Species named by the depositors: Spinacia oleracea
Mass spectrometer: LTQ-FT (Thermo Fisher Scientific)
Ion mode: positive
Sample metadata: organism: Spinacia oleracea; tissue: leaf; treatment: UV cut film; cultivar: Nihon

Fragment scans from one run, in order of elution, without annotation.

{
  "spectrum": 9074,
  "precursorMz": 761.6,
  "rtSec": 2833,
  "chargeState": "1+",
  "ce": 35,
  "ms2": [[504.4, 100], [505.4, 97], [496.3, 82], [478.4, 62], [497.3, 53], [477.4, 40], [681.5, 35], [479.4, 33], [578.8, 32], [663.2, 24], [456.4, 24], [576.8, 21], [476.5, 21], [385.4, 19], [524.8, 16], [457.3, 13], [620.2, 12], [522.4, 12]]
}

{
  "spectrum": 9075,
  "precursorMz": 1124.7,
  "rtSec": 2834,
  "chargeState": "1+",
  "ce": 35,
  "ms2": [[1066.6, 100], [1106.5, 33], [1065.7, 24], [995.6, 10], [1067.6, 9], [1038.5, 6], [864.5, 4], [1096.6, 3], [949.5, 3], [994.5, 2], [899.5, 2], [1107.7, 2]]
}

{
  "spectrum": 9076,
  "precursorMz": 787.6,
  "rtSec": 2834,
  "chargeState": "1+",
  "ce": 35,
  "ms2": [[504.3, 100], [522.3, 39], [505.3, 18], [769.2, 17], [500.5, 16], [766.2, 14], [317.3, 10], [521.7, 10], [523.4, 10], [508.2, 9], [478.1, 8], [736.4, 8], [604.3, 6], [601.8, 5], [502.3, 4], [613.4, 3], [727.2, 3], [588.2, 3], [754.8, 3], [476.1, 3], [741.5, 3]]
}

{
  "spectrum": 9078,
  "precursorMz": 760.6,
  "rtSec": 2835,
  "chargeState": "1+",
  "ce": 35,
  "ms2": [[478.5, 100], [504.4, 75], [577.1, 48], [618.4, 48], [496.4, 45], [575.4, 29], [619.5, 29], [506.5, 20], [263.7, 14], [522.4, 13], [406.5, 13], [529.3, 11], [573.5, 11], [476.5, 9]]
}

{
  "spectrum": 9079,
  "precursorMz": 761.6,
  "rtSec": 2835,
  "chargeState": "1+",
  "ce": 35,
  "ms2": [[505.4, 100], [497.4, 83], [663.4, 40], [478.2, 36], [496.2, 29], [479.4, 22], [687.3, 20], [577.8, 20], [504.0, 20], [525.3, 15], [355.0, 12], [477.2, 12], [319.1, 11], [725.5, 9], [684.1, 9], [523.9, 7]]
}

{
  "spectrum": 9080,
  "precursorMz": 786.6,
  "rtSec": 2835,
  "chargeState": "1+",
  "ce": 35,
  "ms2": [[504.4, 100], [522.4, 42], [602.6, 19], [644.2, 19], [506.3, 14], [603.5, 13], [502.3, 11], [521.3, 11], [601.7, 10], [520.3, 9], [727.6, 9], [605.4, 9], [674.4, 8], [479.6, 8], [395.0, 7], [645.2, 7], [505.3, 7], [740.1, 6], [708.2, 6], [706.4, 5], [641.6, 5], [503.0, 5], [523.3, 4]]
}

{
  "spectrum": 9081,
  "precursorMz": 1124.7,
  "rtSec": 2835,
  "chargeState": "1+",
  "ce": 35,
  "ms2": [[1066.5, 100], [1065.5, 43], [1106.6, 22], [1105.7, 13], [1067.5, 9], [995.5, 7], [994.6, 5], [1038.6, 5], [864.5, 3], [1037.7, 3], [1096.5, 3], [863.4, 3]]
}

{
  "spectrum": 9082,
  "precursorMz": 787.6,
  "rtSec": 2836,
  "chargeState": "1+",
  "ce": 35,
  "ms2": [[504.4, 100], [522.3, 80], [505.4, 74], [523.2, 58], [769.5, 34], [476.4, 21], [603.5, 19], [339.1, 14], [765.3, 11], [722.0, 11], [607.3, 9], [359.2, 9], [645.7, 8], [646.4, 8], [507.3, 7], [604.4, 7], [548.4, 6], [341.5, 6], [445.1, 6], [727.8, 4], [394.7, 4]]
}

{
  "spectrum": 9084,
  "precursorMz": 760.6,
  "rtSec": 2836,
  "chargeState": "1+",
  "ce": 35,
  "ms2": [[504.4, 100], [496.4, 61], [478.1, 59], [614.2, 38], [575.3, 35], [479.3, 29], [503.5, 19], [617.6, 19], [619.5, 18], [577.3, 14], [476.3, 13], [487.3, 12], [618.3, 11], [497.5, 11], [524.5, 10], [506.7, 8]]
}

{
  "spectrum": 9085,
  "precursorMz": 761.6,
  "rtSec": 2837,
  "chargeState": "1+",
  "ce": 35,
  "ms2": [[505.3, 100], [507.2, 89], [497.4, 59], [578.2, 55], [496.5, 27], [479.7, 23], [504.4, 20], [494.2, 17], [446.7, 17], [598.4, 16], [663.7, 14], [508.0, 13], [478.3, 11], [525.6, 9], [483.6, 8], [571.0, 8], [524.3, 8], [648.0, 4]]
}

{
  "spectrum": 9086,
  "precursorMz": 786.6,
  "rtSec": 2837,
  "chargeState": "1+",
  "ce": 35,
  "ms2": [[504.3, 100], [522.5, 32], [645.5, 18], [389.2, 14], [603.4, 12], [756.6, 10], [644.5, 10], [388.2, 10], [643.9, 9], [741.8, 9], [545.3, 9], [576.0, 7], [688.4, 7], [768.5, 6], [499.2, 5], [478.6, 5], [448.5, 5], [505.0, 4], [272.9, 4], [331.1, 3], [502.8, 3], [506.3, 3], [455.3, 3], [505.6, 3], [332.4, 2]]
}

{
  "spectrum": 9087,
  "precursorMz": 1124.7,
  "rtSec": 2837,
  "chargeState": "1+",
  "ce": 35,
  "ms2": [[1066.6, 100], [1065.7, 31], [1106.6, 27], [995.6, 9], [1067.5, 8], [1038.5, 6], [1105.8, 5], [864.5, 3], [1096.6, 3], [1107.6, 3], [994.5, 2]]
}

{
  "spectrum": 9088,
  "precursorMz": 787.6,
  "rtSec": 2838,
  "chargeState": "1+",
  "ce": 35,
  "ms2": [[504.3, 100], [505.3, 84], [522.3, 62], [523.1, 32], [603.5, 21], [770.5, 17], [575.9, 12], [422.4, 8], [523.7, 8], [689.6, 8], [646.2, 7], [604.5, 6], [530.3, 6], [533.4, 5]]
}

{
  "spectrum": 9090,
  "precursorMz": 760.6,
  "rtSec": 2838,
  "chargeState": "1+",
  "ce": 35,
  "ms2": [[504.3, 100], [496.2, 27], [577.4, 24], [478.3, 22], [524.2, 21], [618.5, 15], [476.3, 13], [619.7, 13], [497.2, 9], [424.2, 6], [522.5, 6], [419.2, 4], [494.3, 3]]
}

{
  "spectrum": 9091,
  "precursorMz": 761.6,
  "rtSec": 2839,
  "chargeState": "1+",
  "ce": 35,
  "ms2": [[505.7, 100], [478.2, 72], [479.4, 67], [456.4, 51], [524.3, 35], [620.7, 31], [446.5, 30], [523.5, 29], [497.2, 29], [738.2, 28], [723.4, 27], [595.4, 21], [496.5, 14], [575.0, 13], [255.3, 10], [504.6, 9], [521.9, 9], [577.1, 8], [663.7, 8]]
}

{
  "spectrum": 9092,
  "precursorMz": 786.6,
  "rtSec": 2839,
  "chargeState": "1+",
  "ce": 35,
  "ms2": [[504.5, 100], [645.3, 47], [522.4, 28], [644.3, 13], [521.3, 11], [603.7, 11], [478.6, 11], [443.3, 10], [759.9, 7], [524.4, 6], [506.1, 6], [388.3, 6], [740.6, 6], [500.3, 5], [529.6, 5], [295.2, 5], [688.8, 4]]
}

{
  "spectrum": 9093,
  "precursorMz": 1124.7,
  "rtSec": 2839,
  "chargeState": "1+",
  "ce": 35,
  "ms2": [[1066.6, 100], [1065.6, 48], [1106.6, 28], [1105.7, 11], [995.5, 8], [1067.5, 7], [1038.5, 5], [994.6, 4], [864.6, 4], [1096.7, 4], [1037.7, 3], [1107.7, 3], [863.4, 3], [949.6, 2], [1062.7, 2]]
}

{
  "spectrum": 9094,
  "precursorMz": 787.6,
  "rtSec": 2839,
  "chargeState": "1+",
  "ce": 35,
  "ms2": [[504.3, 100], [522.3, 73], [505.3, 27], [523.4, 27], [729.8, 21], [349.5, 16], [740.4, 12], [267.2, 11], [711.6, 9], [467.3, 8], [603.3, 8], [506.7, 8], [727.4, 8], [704.5, 7], [713.0, 7], [520.6, 6], [755.2, 5], [532.3, 5], [682.1, 4], [736.2, 4], [654.7, 4], [388.3, 4]]
}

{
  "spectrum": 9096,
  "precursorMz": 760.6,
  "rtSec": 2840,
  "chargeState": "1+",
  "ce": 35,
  "ms2": [[504.4, 100], [496.4, 81], [618.6, 40], [478.3, 39], [619.4, 33], [737.4, 24], [522.3, 23], [340.3, 19], [421.9, 19], [395.1, 18], [577.6, 17], [355.3, 9], [604.4, 7], [506.2, 6], [521.4, 6], [524.5, 5], [256.3, 4], [743.6, 4], [457.1, 4]]
}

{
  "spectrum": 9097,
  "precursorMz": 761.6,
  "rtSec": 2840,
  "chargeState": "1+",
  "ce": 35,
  "ms2": [[504.6, 100], [505.3, 72], [578.8, 37], [477.5, 22], [478.8, 18], [495.7, 18], [377.8, 18], [524.7, 14], [422.1, 13], [445.3, 13], [523.4, 12], [525.3, 10]]
}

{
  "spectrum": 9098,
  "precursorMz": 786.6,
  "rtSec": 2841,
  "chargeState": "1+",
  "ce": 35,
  "ms2": [[504.0, 100], [644.4, 71], [522.3, 59], [553.7, 22], [631.2, 14], [225.1, 10], [767.2, 9], [388.0, 9], [726.3, 9], [760.4, 8], [601.3, 8], [602.5, 7], [687.8, 7], [502.4, 6], [603.3, 6], [768.1, 6], [445.2, 5], [448.1, 4], [723.0, 3]]
}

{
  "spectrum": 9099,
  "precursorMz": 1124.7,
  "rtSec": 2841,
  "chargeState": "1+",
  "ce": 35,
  "ms2": [[1066.6, 100], [1065.6, 40], [1106.6, 26], [1105.5, 9], [1067.6, 8], [995.6, 8], [1038.5, 7], [994.5, 4], [864.6, 4], [1096.6, 3], [967.8, 2], [1062.7, 2], [863.5, 2], [949.6, 2]]
}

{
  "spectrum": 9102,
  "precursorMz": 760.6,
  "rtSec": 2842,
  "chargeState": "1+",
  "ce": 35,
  "ms2": [[478.3, 100], [504.5, 77], [496.1, 76], [577.4, 57], [476.6, 41], [506.5, 25], [497.4, 21], [728.5, 17], [727.2, 17], [619.3, 14], [618.5, 10], [339.5, 8], [422.2, 7], [606.3, 6]]
}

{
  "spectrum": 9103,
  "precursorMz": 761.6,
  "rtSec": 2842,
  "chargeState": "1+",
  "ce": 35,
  "ms2": [[478.4, 100], [747.8, 96], [504.3, 93], [505.4, 76], [663.7, 75], [479.3, 59], [649.5, 50], [496.2, 42], [620.8, 36], [339.3, 29], [571.2, 28], [383.2, 27], [578.2, 23], [617.1, 23], [519.6, 23], [525.6, 21], [445.4, 20], [576.5, 17], [432.5, 16], [506.5, 15], [524.6, 10], [700.6, 9], [457.4, 7], [522.0, 7]]
}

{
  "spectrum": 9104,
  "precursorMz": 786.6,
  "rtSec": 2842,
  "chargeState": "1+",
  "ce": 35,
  "ms2": [[504.3, 100], [522.1, 43], [727.5, 18], [645.4, 14], [523.1, 13], [603.6, 12], [670.4, 12], [688.1, 10], [521.2, 10], [663.4, 9], [644.2, 9], [388.4, 7], [743.1, 7], [624.7, 5], [459.4, 4], [767.6, 4], [502.0, 4], [768.5, 4], [357.3, 3], [726.1, 2]]
}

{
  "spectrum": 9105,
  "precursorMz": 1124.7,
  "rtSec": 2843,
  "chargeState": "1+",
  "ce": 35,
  "ms2": [[1066.6, 100], [1065.7, 92], [1106.6, 31], [1105.6, 16], [995.5, 11], [1038.6, 8], [1067.5, 7], [994.6, 7], [1096.6, 5], [1037.6, 5], [864.4, 4], [863.4, 4], [1095.5, 3], [1062.7, 3], [949.6, 2], [1107.7, 2], [899.6, 2]]
}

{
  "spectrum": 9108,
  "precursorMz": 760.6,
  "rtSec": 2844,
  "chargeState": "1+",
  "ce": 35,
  "ms2": [[504.3, 100], [618.6, 71], [478.4, 62], [496.5, 59], [524.4, 56], [553.7, 48], [616.2, 47], [619.6, 29], [522.3, 14], [575.3, 11], [551.0, 10], [476.4, 8]]
}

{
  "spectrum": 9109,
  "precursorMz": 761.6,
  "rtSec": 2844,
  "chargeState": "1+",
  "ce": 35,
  "ms2": [[504.6, 100], [477.8, 65], [478.8, 64], [577.6, 54], [496.5, 40], [497.3, 33], [524.2, 31], [663.1, 30], [506.8, 25], [505.5, 25], [479.6, 22], [525.4, 20], [429.3, 19], [384.7, 18], [376.4, 12], [456.9, 12], [368.3, 11], [578.5, 11], [313.1, 9], [687.3, 8], [494.3, 8], [681.7, 7], [369.2, 7], [280.9, 7], [240.1, 6], [426.0, 6]]
}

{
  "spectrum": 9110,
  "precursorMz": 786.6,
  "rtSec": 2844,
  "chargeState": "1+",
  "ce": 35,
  "ms2": [[504.4, 100], [601.4, 21], [644.9, 21], [522.2, 20], [524.6, 16], [476.3, 14], [603.6, 12], [645.6, 11], [602.6, 10], [767.7, 8], [644.1, 8], [272.5, 7], [506.0, 6], [265.4, 6], [768.4, 6], [310.3, 3], [455.3, 3], [309.6, 3], [577.6, 2]]
}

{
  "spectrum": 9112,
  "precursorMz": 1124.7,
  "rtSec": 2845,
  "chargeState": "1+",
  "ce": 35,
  "ms2": [[1066.5, 100], [1065.5, 43], [1106.6, 26], [1105.5, 9], [995.6, 8], [1038.5, 5], [1067.6, 4], [994.6, 4], [1096.6, 4], [864.5, 3], [1037.5, 3], [949.5, 2], [863.5, 2], [1095.7, 2]]
}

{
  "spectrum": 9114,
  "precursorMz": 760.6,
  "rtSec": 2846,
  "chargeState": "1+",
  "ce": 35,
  "ms2": [[496.3, 100], [618.5, 60], [504.2, 56], [478.1, 39], [524.5, 22], [577.6, 22], [506.6, 20], [619.3, 13], [476.3, 10], [662.2, 9], [650.6, 7], [497.1, 5], [522.6, 5], [617.7, 5], [725.3, 5], [579.2, 4], [419.2, 4], [518.5, 3]]
}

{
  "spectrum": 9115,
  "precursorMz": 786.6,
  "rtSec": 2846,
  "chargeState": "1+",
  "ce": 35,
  "ms2": [[504.3, 100], [522.4, 21], [645.5, 10], [644.5, 10], [344.8, 8], [521.4, 5], [445.7, 4], [741.5, 4], [478.3, 4], [601.9, 4], [743.6, 3], [647.9, 3], [381.4, 3], [502.6, 3], [437.4, 2], [767.9, 2]]
}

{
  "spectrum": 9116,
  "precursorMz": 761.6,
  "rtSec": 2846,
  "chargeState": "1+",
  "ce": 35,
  "ms2": [[496.4, 100], [504.5, 87], [497.5, 70], [479.4, 56], [505.5, 56], [478.6, 47], [578.5, 33], [595.1, 33], [476.4, 28], [575.3, 19], [651.4, 17], [522.2, 17], [571.3, 14], [525.1, 13], [313.2, 12], [523.3, 10], [607.7, 10], [733.0, 10], [549.2, 9], [663.2, 8]]
}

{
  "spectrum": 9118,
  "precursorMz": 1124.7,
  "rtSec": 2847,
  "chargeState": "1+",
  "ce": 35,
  "ms2": [[1066.6, 100], [1106.6, 29], [1065.7, 21], [995.5, 9], [1067.5, 8], [1038.5, 8], [864.4, 4], [1105.7, 4], [1107.6, 3], [1096.6, 3], [949.6, 3], [994.5, 2], [1062.6, 2], [899.6, 2], [863.4, 2]]
}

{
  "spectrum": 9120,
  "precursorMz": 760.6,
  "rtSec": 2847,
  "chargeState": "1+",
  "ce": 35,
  "ms2": [[496.5, 100], [504.5, 81], [478.2, 55], [577.6, 52], [506.5, 43], [524.5, 38], [281.4, 24], [619.5, 23], [522.3, 21], [575.5, 18], [503.3, 15], [576.3, 13], [455.2, 13], [618.3, 12], [476.2, 6]]
}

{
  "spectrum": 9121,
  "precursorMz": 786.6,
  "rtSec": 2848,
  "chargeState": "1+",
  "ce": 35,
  "ms2": [[504.4, 100], [522.3, 59], [611.4, 24], [529.1, 18], [727.3, 15], [432.1, 14], [308.2, 11], [644.0, 10], [553.4, 8], [642.6, 8], [603.4, 8], [521.0, 8], [233.2, 6], [231.3, 6], [627.0, 5], [601.4, 5], [388.1, 4]]
}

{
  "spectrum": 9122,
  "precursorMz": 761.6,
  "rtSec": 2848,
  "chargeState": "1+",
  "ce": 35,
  "ms2": [[505.3, 100], [497.4, 48], [496.2, 46], [478.2, 28], [479.3, 26], [578.7, 23], [663.4, 19], [476.5, 19], [743.3, 17], [525.7, 16], [269.6, 15], [385.3, 15], [506.5, 14], [409.5, 13], [446.3, 13], [477.3, 12], [716.8, 12], [251.2, 9], [589.3, 9], [523.3, 8], [713.9, 7], [594.8, 7], [429.5, 7], [632.6, 6], [620.3, 5], [507.4, 4], [504.3, 4]]
}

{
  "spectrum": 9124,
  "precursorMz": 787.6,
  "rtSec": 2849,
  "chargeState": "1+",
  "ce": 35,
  "ms2": [[504.3, 100], [505.4, 33], [522.4, 20], [523.2, 17], [450.2, 12], [410.1, 9], [603.7, 8], [376.2, 8], [646.2, 7], [475.2, 7], [767.6, 7], [645.1, 6], [477.0, 6], [658.9, 5], [743.6, 5], [502.7, 5], [448.0, 5], [770.5, 5], [457.8, 5], [771.4, 4], [531.6, 3], [754.5, 3], [368.5, 2]]
}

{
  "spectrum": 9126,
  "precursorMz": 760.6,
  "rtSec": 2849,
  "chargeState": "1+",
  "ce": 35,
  "ms2": [[504.4, 100], [496.4, 85], [478.3, 23], [698.2, 20], [421.4, 18], [522.2, 12], [619.5, 12], [618.5, 12], [339.4, 10], [227.4, 9], [524.3, 9], [503.1, 8], [558.1, 7], [631.5, 7], [419.1, 6], [575.2, 6], [411.6, 6], [476.2, 6], [742.0, 4], [450.3, 3]]
}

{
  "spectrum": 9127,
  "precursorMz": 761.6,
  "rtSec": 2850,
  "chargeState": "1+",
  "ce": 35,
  "ms2": [[496.2, 100], [497.3, 53], [504.5, 43], [525.6, 36], [663.6, 32], [577.4, 25], [578.5, 24], [446.9, 21], [479.6, 16], [478.8, 15], [464.0, 13], [329.3, 13], [743.2, 12], [618.3, 8], [507.6, 7], [705.3, 7], [506.5, 7], [282.2, 6], [630.8, 6], [733.3, 6], [423.0, 6], [333.5, 5], [477.4, 5]]
}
